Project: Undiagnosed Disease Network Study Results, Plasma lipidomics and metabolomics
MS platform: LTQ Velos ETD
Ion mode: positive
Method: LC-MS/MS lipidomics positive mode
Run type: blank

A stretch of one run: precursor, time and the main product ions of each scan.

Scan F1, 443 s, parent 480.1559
* 123.0327=2798
* 267.3206=977
* 344.0654=1023
* 345.0124=1025
* 399.1224=1572
* 415.1706=941
* 420.1980=1959
* 420.9655=1522
* 422.4238=945
* 436.1971=966
* 439.0526=1416
* 443.7358=2012
* 461.2679=1962
* 462.3572=10000
* 463.3109=2490
* 464.1392=2404
* 471.7559=4888
* 472.4700=1825

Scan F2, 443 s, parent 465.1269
* 133.0880=710
* 148.9639=990
* 191.0622=785
* 283.2116=2507
* 343.1858=741
* 372.0207=857
* 373.2418=1482
* 381.1016=2447
* 387.0155=722
* 401.4611=600
* 404.9484=1625
* 419.1896=687
* 421.0166=1257
* 422.9027=2539
* 429.3399=2094
* 446.4805=1871
* 447.3826=10000
* 448.2293=1909

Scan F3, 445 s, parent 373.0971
* 149.0446=355
* 151.0416=260
* 266.9983=1099
* 267.9995=787
* 268.9956=5078
* 270.9742=330
* 283.0477=883
* 285.0093=2172
* 286.0096=1288
* 287.0064=7983
* 301.0577=598
* 340.9944=308
* 341.0372=385
* 357.0672=10000

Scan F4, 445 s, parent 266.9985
* 145.1044=58
* 249.9879=55
* 250.9671=248
* 266.9992=10000

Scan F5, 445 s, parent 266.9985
* 69.0644=1732
* 83.0704=588
* 120.8853=1288
* 122.8518=662
* 129.1336=2421
* 138.1564=948
* 169.0503=4927
* 176.1563=5140
* 203.2038=1505
* 207.1894=4380
* 208.0875=1435
* 209.1860=759
* 211.1196=518
* 235.2281=1119
* 239.1179=552
* 248.0925=3054
* 249.1855=10000
* 250.8144=920

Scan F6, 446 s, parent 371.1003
* 149.0448=589
* 266.9988=6187
* 268.9779=363
* 281.0508=1145
* 285.0095=10000
* 299.0610=715
* 339.0373=394
* 355.0696=9170

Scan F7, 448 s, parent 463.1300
* 149.1963=2939
* 223.0297=1188
* 271.2615=253
* 297.1315=4592
* 299.7983=400
* 306.3242=287
* 325.2486=833
* 351.4029=348
* 371.0737=3262
* 375.3698=368
* 400.4105=716
* 445.1801=10000
* 446.1971=1477
* 447.1758=907

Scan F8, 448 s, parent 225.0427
* 118.9627=220
* 207.0306=302
* 209.0287=10000
* 211.0077=1248
* 215.7606=213

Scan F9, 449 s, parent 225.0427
* 207.0821=551
* 208.9708=10000
* 210.2161=403
* 210.9549=1312

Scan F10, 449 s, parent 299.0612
* 94.9933=728
* 128.0976=638
* 133.0759=813
* 147.0875=734
* 172.7895=739
* 234.8573=701
* 243.7669=710
* 283.0482=10000

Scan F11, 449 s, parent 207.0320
* 191.0005=100
* 192.9804=984
* 207.0323=10000

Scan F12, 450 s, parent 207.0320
* 189.1317=260
* 192.9215=10000
* 193.9856=1332
* 196.1194=294
* 196.8642=848
* 200.1065=377

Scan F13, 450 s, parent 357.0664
* 91.0567=118
* 176.9777=107
* 207.0287=153
* 248.9804=145
* 249.9768=96
* 266.9982=819
* 267.9991=448
* 268.9960=2620
* 270.9763=147
* 285.0095=1283
* 286.0099=949
* 287.0066=4661
* 341.0366=198
* 341.9991=152
* 357.0673=10000

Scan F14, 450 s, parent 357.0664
* 266.9813=1953
* 267.9705=1226
* 269.0064=10000
* 270.0673=619
* 270.9163=791
* 284.9645=312
* 285.9030=447
* 286.9750=2229
* 340.9731=839

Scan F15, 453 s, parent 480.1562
* 107.9288=2328
* 125.1045=3862
* 220.0172=2687
* 275.1227=2312
* 320.0208=2436
* 344.1070=3072
* 346.1892=3287
* 375.4125=2977
* 391.4638=3285
* 395.1866=1969
* 420.1935=6333
* 444.4619=5990
* 445.3430=2521
* 461.4716=9882
* 462.3822=8441
* 463.2394=10000
* 470.8543=2622
* 472.3870=5497

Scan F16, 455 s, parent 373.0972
* 95.9861=299
* 98.8722=301
* 149.0450=409
* 162.2067=287
* 192.9729=523
* 250.9729=400
* 259.3253=385
* 266.9977=929
* 267.9987=518
* 268.9962=4693
* 275.2692=276
* 283.0466=743
* 285.0093=2183
* 286.0095=1060
* 287.0065=8305
* 341.0333=471
* 357.0670=10000
* 371.0793=333

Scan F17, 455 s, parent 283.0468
* 131.9494=52
* 161.8737=59
* 186.2166=59
* 194.2072=57
* 201.2365=54
* 267.0172=91
* 283.0482=10000

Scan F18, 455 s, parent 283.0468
* 100.9437=712
* 109.1055=2469
* 123.0826=1187
* 138.0055=700
* 151.1765=3342
* 168.9339=2203
* 177.1952=5571
* 189.1522=1994
* 195.1034=1401
* 207.1330=930
* 223.0707=549
* 225.2386=2492
* 227.1307=1395
* 237.2850=1220
* 239.1389=2584
* 247.1996=2821
* 265.3222=10000
* 267.3045=1061

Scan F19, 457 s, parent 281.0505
* 113.1536=2384
* 130.9271=941
* 149.0094=1224
* 151.0228=981
* 165.0689=3704
* 190.9550=1560
* 204.9656=2449
* 206.2279=3984
* 207.0727=1700
* 207.7707=2040
* 235.1392=1440
* 239.1099=2032
* 245.1942=4198
* 263.0644=10000
* 264.8521=2947
* 267.3105=3144
* 268.0476=1472
* 268.9223=2148

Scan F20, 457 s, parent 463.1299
* 169.0719=878
* 184.9311=1185
* 221.1425=926
* 297.1188=1484
* 312.1286=889
* 343.1750=993
* 377.9384=956
* 389.1328=1250
* 403.2580=1083
* 405.1819=2490
* 406.2807=922
* 419.1677=885
* 422.0276=1038
* 428.2699=967
* 445.3459=10000
* 446.2160=2111
* 454.2891=1969
* 455.2831=1029

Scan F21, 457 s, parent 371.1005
* 149.0448=624
* 266.9987=7021
* 268.9760=478
* 281.0504=1027
* 285.0095=10000
* 299.0602=645
* 339.0373=306
* 355.0697=9849

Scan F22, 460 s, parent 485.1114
* 164.9230=1055
* 184.1746=1097
* 302.2262=1792
* 359.1284=1686
* 400.0146=1396
* 400.7832=943
* 415.1508=1096
* 424.2267=1054
* 425.2315=3700
* 426.0663=1665
* 427.1018=2783
* 443.2145=1222
* 449.2946=1267
* 466.2711=1756
* 467.3209=10000
* 468.3477=2552
* 475.5352=909
* 476.5765=2028

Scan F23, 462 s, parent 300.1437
* 98.0552=937
* 151.1818=1222
* 167.8334=1751
* 177.0595=875
* 204.0558=720
* 223.0371=1239
* 226.1350=691
* 240.0089=1147
* 241.1677=2282
* 241.9688=781
* 243.2116=1019
* 244.0577=726
* 246.1318=1475
* 257.2606=979
* 270.1412=871
* 282.1986=6565
* 283.1639=10000
* 284.0934=2762

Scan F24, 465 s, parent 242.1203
* 107.0934=994
* 127.0063=849
* 128.0808=836
* 142.0653=3030
* 156.1100=953
* 168.0781=837
* 169.0294=1410
* 181.0627=2971
* 182.1209=5479
* 182.9758=3545
* 195.1841=1160
* 196.0867=1298
* 199.9973=3110
* 201.1618=1038
* 207.0216=2524
* 214.1916=1118
* 224.0029=10000
* 225.0099=3684

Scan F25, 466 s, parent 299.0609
* 123.0744=800
* 137.1720=757
* 165.1938=854
* 169.1733=886
* 183.1386=759
* 199.0804=2347
* 205.0607=1041
* 225.1662=1032
* 239.2225=2405
* 243.0714=750
* 253.0771=2211
* 256.8986=1390
* 263.2186=1016
* 267.3318=702
* 271.2832=1000
* 281.1489=10000
* 282.2797=1383
* 283.1447=6001

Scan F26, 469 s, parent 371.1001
* 149.0449=515
* 266.9989=5967
* 268.9780=415
* 281.0511=1100
* 285.0096=10000
* 299.0613=659
* 339.0388=367
* 355.0698=8843

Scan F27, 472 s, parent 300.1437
* 135.1506=1165
* 168.1948=2253
* 179.1082=919
* 199.9626=1972
* 202.0544=1615
* 214.9575=989
* 216.2685=826
* 233.0429=1188
* 240.1624=10000
* 241.2150=5091
* 254.2893=1069
* 255.2174=1051
* 256.2957=2065
* 257.1202=2881
* 265.1751=1485
* 282.1877=6336
* 283.2238=6636
* 284.0912=1141

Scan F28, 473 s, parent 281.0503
* 104.9748=414
* 139.1204=755
* 150.0248=664
* 151.0644=1193
* 155.0150=433
* 165.0596=431
* 169.1369=1324
* 193.2324=606
* 205.2533=2068
* 206.1649=2181
* 207.1249=4075
* 219.2533=621
* 221.1265=1526
* 223.0690=490
* 245.1983=2520
* 253.2028=422
* 263.2599=10000
* 264.2675=668

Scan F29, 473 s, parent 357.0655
* 197.1340=367
* 223.1743=242
* 265.2936=378
* 266.9450=2534
* 267.9026=2573
* 268.9171=10000
* 269.8272=430
* 270.9459=943
* 271.9600=298
* 283.2221=557
* 284.9456=907
* 285.9875=844
* 286.9020=2966
* 296.1455=262
* 298.9531=378
* 339.1885=944
* 340.1828=372
* 341.0206=3376

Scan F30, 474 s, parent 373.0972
* 130.9788=272
* 149.0456=454
* 153.8253=297
* 155.1539=267
* 173.2084=342
* 175.8427=310
* 186.0569=424
* 266.9997=974
* 268.9955=4357
* 283.0492=853
* 285.0090=2015
* 286.0102=1197
* 287.0065=8455
* 301.0594=528
* 341.0343=873
* 357.0674=10000

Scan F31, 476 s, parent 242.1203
* 113.0543=1086
* 114.0869=411
* 125.9770=291
* 140.1873=682
* 154.1187=1116
* 158.1800=1854
* 164.0472=1133
* 182.0268=5786
* 183.0349=2593
* 184.1828=917
* 195.0272=280
* 196.2215=1183
* 196.9081=630
* 200.1069=1630
* 205.9898=2793
* 213.0135=387
* 224.1218=10000
* 225.1931=6226

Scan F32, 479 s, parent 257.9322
* 128.1005=629
* 137.1414=724
* 149.1837=1063
* 157.9977=1342
* 172.2234=1174
* 175.9595=791
* 180.1179=622
* 183.0361=1011
* 190.1596=624
* 198.2244=773
* 214.9655=1202
* 221.2457=623
* 223.2408=1576
* 226.1427=1797
* 229.1349=634
* 230.0294=1071
* 240.1358=2485
* 241.1466=10000

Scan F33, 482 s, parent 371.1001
* 111.0433=207
* 123.1609=230
* 127.8433=210
* 128.9527=248
* 133.0860=293
* 149.0452=739
* 155.8285=211
* 228.0900=222
* 266.9988=6224
* 268.2649=358
* 268.9783=540
* 281.0512=1028
* 285.0095=10000
* 287.8467=213
* 299.0612=563
* 321.0358=207
* 339.0359=408
* 355.0695=9817

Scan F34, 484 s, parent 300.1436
* 100.0842=353
* 107.1050=352
* 111.1085=762
* 155.8540=1277
* 190.1715=645
* 212.0243=1158
* 214.9771=551
* 240.1705=522
* 242.2041=1748
* 250.0304=442
* 258.3178=1392
* 259.1421=781
* 264.1325=365
* 265.2874=1265
* 266.1345=397
* 270.7432=562
* 282.1978=3993
* 283.2379=10000

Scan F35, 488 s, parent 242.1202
* 71.0944=632
* 98.9557=626
* 123.1239=704
* 128.0859=655
* 141.9898=901
* 156.0823=916
* 166.1033=617
* 169.1615=633
* 182.0649=2673
* 196.0717=696
* 197.1360=587
* 197.9741=746
* 200.2325=1752
* 206.1923=576
* 209.9917=1117
* 214.2000=1008
* 224.2290=10000
* 224.9485=2212

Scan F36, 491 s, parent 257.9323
* 85.0155=659
* 121.0418=668
* 123.1116=1300
* 128.1256=695
* 129.0533=1752
* 131.1611=459
* 138.1793=413
* 143.1363=508
* 181.0651=1583
* 187.0732=787
* 198.2344=941
* 199.1126=1096
* 222.1402=1077
* 223.1249=2043
* 229.2723=1808
* 239.2586=783
* 240.1756=5054
* 241.1096=10000

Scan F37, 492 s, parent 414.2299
* 171.0370=756
* 222.9201=758
* 282.1882=729
* 301.1633=4147
* 323.2180=714
* 327.0013=10000
* 328.9338=3672
* 329.9347=1046
* 344.9776=2150
* 350.8432=1134
* 355.2480=829
* 357.1761=4413
* 373.0545=848
* 379.3097=819
* 382.2473=763
* 395.3481=1562
* 396.2264=4194
* 397.0857=5112

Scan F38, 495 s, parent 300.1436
* 109.0325=446
* 114.0552=1061
* 154.0650=1812
* 164.8574=425
* 167.9061=1392
* 169.1722=2068
* 181.0885=367
* 222.1422=1316
* 240.0846=1784
* 241.0331=600
* 242.0936=581
* 254.1661=1044
* 265.1963=420
* 268.1446=1024
* 270.1769=673
* 272.2138=1567
* 282.3002=5885
* 283.2324=10000

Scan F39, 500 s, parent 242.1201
* 80.9180=592
* 97.0881=874
* 109.1417=794
* 126.0722=873
* 128.1499=703
* 138.0373=670
* 140.8372=1109
* 142.0398=632
* 149.1978=1209
* 155.1062=899
* 157.0110=646
* 182.1458=10000
* 183.1890=1885
* 200.2039=4478
* 206.0888=1527
* 215.0654=730
* 224.1736=9102
* 225.2115=8003

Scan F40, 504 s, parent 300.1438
* 99.0812=1073
* 107.1259=344
* 125.0800=264
* 132.9865=307
* 137.0312=1322
* 165.0937=530
* 168.1066=559
* 169.1567=1476
* 179.1572=1260
* 214.9096=1412
* 240.0346=4321
* 241.0345=1142
* 245.0733=676
* 265.2252=3940
* 272.1995=1102
* 282.1804=7034
* 283.1270=10000
* 284.0179=909

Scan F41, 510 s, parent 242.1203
* 70.9943=761
* 81.0241=438
* 88.1056=956
* 124.1063=1223
* 142.1300=515
* 164.0696=668
* 165.1321=696
* 166.0697=596
* 170.0566=1459
* 182.1424=6382
* 183.0363=836
* 183.9298=918
* 196.0849=3218
* 197.1901=429
* 200.0270=566
* 223.1525=645
* 224.2133=10000
* 225.1017=7803

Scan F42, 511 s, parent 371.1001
* 149.0447=687
* 266.9988=6338
* 268.9778=414
* 281.0511=1038
* 285.0095=10000
* 299.0613=660
* 339.0380=444
* 355.0696=9199

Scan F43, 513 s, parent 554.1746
* 313.2838=248
* 355.1767=216
* 371.0623=10000
* 418.0590=244
* 469.0276=420
* 494.2332=279
* 496.3318=374
* 519.0629=1660
* 535.2637=367
* 536.5068=1705
* 537.2457=2130

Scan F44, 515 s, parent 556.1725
* 211.2579=287
* 223.1223=341
* 224.0860=296
* 243.1502=466
* 246.1771=430
* 371.1707=4365
* 372.1155=2318
* 373.1084=10000
* 374.1678=444
* 447.5157=220
* 489.2818=374
* 521.1909=2837
* 529.8555=276
* 536.3412=297
* 538.2108=2257
* 539.1813=2588
* 542.5637=437
* 547.3849=1278

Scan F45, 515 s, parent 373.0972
* 149.0439=392
* 266.9984=1048
* 267.9987=851
* 268.9956=4629
* 270.9741=282
* 281.0511=211
* 283.0479=669
* 285.0096=1904
* 286.0100=1135
* 287.0064=7856
* 301.0587=457
* 341.0380=351
* 357.0670=10000

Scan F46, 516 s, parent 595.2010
* 340.9277=1913
* 357.0385=1714
* 371.0921=1317
* 373.0372=2781
* 375.9160=2126
* 465.6507=1692
* 475.4200=1534
* 493.1921=2424
* 508.4978=1259
* 509.4848=1553
* 524.0832=3499
* 535.0766=10000
* 535.7986=2164
* 537.2163=2042
* 550.3511=1866
* 577.3016=4788
* 578.5482=7852
* 579.7486=4285

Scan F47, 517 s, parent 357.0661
* 266.9985=920
* 267.9992=911
* 268.9957=2600
* 270.9733=157
* 285.0095=1299
* 286.0096=1375
* 287.0065=4624
* 341.0354=250
* 357.0672=10000

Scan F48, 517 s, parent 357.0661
* 168.1045=206
* 266.9586=2371
* 267.9535=2152
* 268.9930=10000
* 270.1925=236
* 271.0346=704
* 285.0246=733
* 285.9914=719
* 286.9866=4275
* 341.0464=1357

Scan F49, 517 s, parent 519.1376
* 147.0655=1942
* 149.0448=6226
* 157.9517=435
* 158.8594=337
* 221.0839=1787
* 223.0635=595
* 225.0485=452
* 239.0940=598
* 266.9776=420
* 281.0509=10000
* 295.1254=375
* 299.0611=6772
* 326.9642=2134
* 341.0136=871
* 344.9757=2185
* 359.0279=562
* 415.0359=2377

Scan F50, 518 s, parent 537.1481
* 138.1634=1159
* 250.2519=946
* 286.8237=923
* 343.1465=967
* 351.3133=1683
* 401.1719=1381
* 415.1754=849
* 430.7793=746
* 453.2881=1060
* 458.3939=785
* 477.2997=1015
* 496.2423=1133
* 501.4819=2235
* 504.0172=2590
* 518.3530=1810
* 519.9691=10000
* 527.8407=1963
* 528.6646=4458

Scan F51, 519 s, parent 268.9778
* 99.9176=2472
* 248.9778=2506
* 252.9614=10000
* 254.9456=2608
* 266.9809=3505

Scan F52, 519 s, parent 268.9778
* 113.9314=2189
* 125.0113=520
* 127.1022=2812
* 137.1800=4800
* 149.1667=1183
* 153.0061=617
* 171.0097=979
* 179.0846=1945
* 181.0993=2229
* 187.0635=1913
* 191.2256=2332
* 209.0470=717
* 210.8955=529
* 224.9604=3213
* 233.2352=4622
* 251.2141=10000
* 252.1638=2448
* 252.8854=2173

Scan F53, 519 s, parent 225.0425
* 207.1475=484
* 209.0056=10000
* 210.9801=1176

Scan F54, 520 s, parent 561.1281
* 543.3467=10000

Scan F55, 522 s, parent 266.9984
* 250.9673=144
* 251.9750=58
* 266.9991=10000

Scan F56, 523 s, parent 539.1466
* 235.2896=1786
* 241.1457=803
* 269.1550=1943
* 307.1656=1353
* 323.1009=692
* 343.2027=292
* 349.1180=974
* 405.9692=1187
* 465.2606=1420
* 479.2509=984
* 480.7463=1382
* 505.9908=1724
* 506.5999=1158
* 512.7151=597
* 521.8425=10000

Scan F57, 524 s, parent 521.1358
* 281.0643=1901
* 282.0440=1071
* 283.0092=2317
* 299.1855=338
* 300.1346=365
* 301.0379=476
* 503.8574=514
* 505.0563=10000

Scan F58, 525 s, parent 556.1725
* 225.2297=557
* 314.9616=405
* 357.0233=736
* 371.1180=5298
* 372.0811=1758
* 373.0161=10000
* 379.3636=208
* 475.0411=299
* 494.0484=359
* 521.0508=1881
* 539.1035=931
* 548.1585=1514

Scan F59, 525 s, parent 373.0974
* 156.9049=294
* 203.2601=352
* 224.9530=338
* 228.0387=336
* 266.9987=1996
* 267.9967=892
* 268.7809=362
* 268.9955=6758
* 276.7314=286
* 283.0487=1182
* 285.0093=2019
* 286.0093=1659
* 287.0063=10000
* 301.0583=425
* 341.0348=680
* 341.4039=340
* 357.0670=8682

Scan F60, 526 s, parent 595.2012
* 340.8386=4150
* 370.9600=4973
* 372.0855=1660
* 372.9669=1832
* 375.1215=1273
* 405.2671=3894
* 449.1108=1760
* 464.8366=2642
* 510.2564=1490
* 515.1248=1831
* 531.5917=1274
* 532.8700=982
* 535.0990=4358
* 558.3207=3628
* 564.0089=2808
* 576.2736=1034
* 577.4565=10000
* 580.0426=2028

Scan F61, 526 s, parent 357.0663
* 149.8089=97
* 154.8856=99
* 164.8882=96
* 266.9982=652
* 267.9987=667
* 268.9957=3015
* 270.9746=158
* 285.0092=1194
* 286.0095=786
* 287.0065=4722
* 341.0399=238
* 357.0672=10000

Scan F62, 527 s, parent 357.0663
* 267.0471=1418
* 268.0947=1262
* 269.0014=10000
* 270.2569=531
* 271.1011=461
* 285.0773=1199
* 286.8124=2751
* 341.1519=852

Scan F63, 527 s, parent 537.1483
* 135.1291=3130
* 255.2656=3401
* 270.3374=2817
* 281.2148=3489
* 359.3076=3916
* 419.3524=2942
* 456.4588=4856
* 461.1885=4150
* 474.7693=4109
* 475.4668=5386
* 477.2682=8228
* 479.1990=4111
* 495.1332=3250
* 501.3023=5142
* 504.1627=10000
* 519.1358=8633
* 520.1619=4668
* 528.4245=4644

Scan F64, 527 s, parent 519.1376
* 131.9352=512
* 147.0657=1993
* 149.0447=5938
* 221.0838=1255
* 223.0643=779
* 248.9786=922
* 268.9809=626
* 281.0509=10000
* 299.0614=6475
* 304.1363=594
* 326.9645=1879
* 341.0174=1135
* 344.9732=2502
* 355.0635=842
* 358.0420=506
* 382.0339=515
* 391.1154=616
* 415.0364=2258

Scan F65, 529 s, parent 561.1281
* 268.9733=54
* 561.1295=10000

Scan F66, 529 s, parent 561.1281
* 307.2318=2702
* 338.2274=2531
* 375.7849=2619
* 387.4539=2141
* 407.4530=2453
* 415.3419=2499
* 465.1346=1834
* 477.0973=2000
* 499.5633=5849
* 500.2675=2177
* 501.4035=2621
* 503.7039=2748
* 513.4526=2778
* 543.3945=10000

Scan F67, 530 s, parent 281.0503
* 128.1359=1013
* 130.9283=952
* 155.0527=1345
* 161.1509=1245
* 171.1229=2224
* 189.1646=736
* 196.8377=1366
* 205.2207=5068
* 206.0809=1514
* 206.9509=4456
* 219.1180=1334
* 225.0037=1418
* 231.2842=1367
* 235.2202=10000
* 239.1120=2280
* 245.1336=6230
* 263.2779=9380
* 264.2055=795

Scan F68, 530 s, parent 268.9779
* 129.0216=8298
* 174.0464=6911
* 179.9342=6097
* 192.9767=9117
* 200.8340=6290
* 206.8947=7778
* 252.9639=9604
* 266.9836=10000

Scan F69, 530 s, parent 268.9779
* 123.1630=1305
* 153.1393=1752
* 155.0890=520
* 170.2067=725
* 174.8525=454
* 178.0682=411
* 187.0374=2505
* 193.1137=595
* 195.0218=1333
* 199.0800=675
* 209.0857=892
* 223.2231=2338
* 227.1187=657
* 233.2629=1606
* 237.2043=3003
* 241.1894=518
* 251.2595=10000
* 252.2312=1879

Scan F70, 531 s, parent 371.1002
* 149.0445=626
* 266.9985=5972
* 268.9774=513
* 281.0507=1035
* 285.0093=10000
* 299.0617=485
* 339.0381=480
* 355.0692=9199

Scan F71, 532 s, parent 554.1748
* 329.3364=570
* 355.0386=496
* 371.2006=10000
* 380.1755=230
* 418.1207=319
* 439.1935=237
* 469.2155=368
* 491.4648=373
* 493.4579=286
* 496.3616=574
* 505.8961=348
* 509.9410=461
* 518.3972=323
* 519.1738=2056
* 534.2615=264
* 536.7701=1014
* 537.4562=2019
* 543.8134=405

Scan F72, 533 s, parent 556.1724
* 367.7240=946
* 371.1753=8049
* 372.3466=2880
* 373.2118=6180
* 437.6942=1069
* 468.4368=821
* 471.1482=3956
* 471.8535=1471
* 478.1341=949
* 493.2455=1949
* 494.1782=2106
* 495.9521=1142
* 518.3323=1186
* 520.1687=990
* 521.2326=3438
* 538.3208=6519
* 539.3362=10000
* 547.9634=1123

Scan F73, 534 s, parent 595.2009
* 351.1140=2167
* 354.9734=1654
* 379.0933=1792
* 391.2211=1533
* 459.1355=1829
* 509.1252=1437
* 510.2983=1484
* 517.4890=3145
* 521.2963=1752
* 534.6470=2976
* 549.4659=1488
* 551.0829=1997
* 559.0273=2500
* 559.8571=1711
* 577.4293=10000
* 578.2849=1769
* 579.5397=2015
* 586.9327=2551

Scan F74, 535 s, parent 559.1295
* 267.2285=787
* 295.7335=816
* 342.6612=1075
* 371.2047=709
* 443.3416=736
* 459.1440=986
* 473.2922=910
* 474.0515=1227
* 488.9909=783
* 499.2889=1519
* 500.2185=806
* 501.4668=1154
* 523.2263=1154
* 540.5106=2054
* 541.3916=9203
* 542.3643=788
* 550.0645=10000
* 550.9664=1437
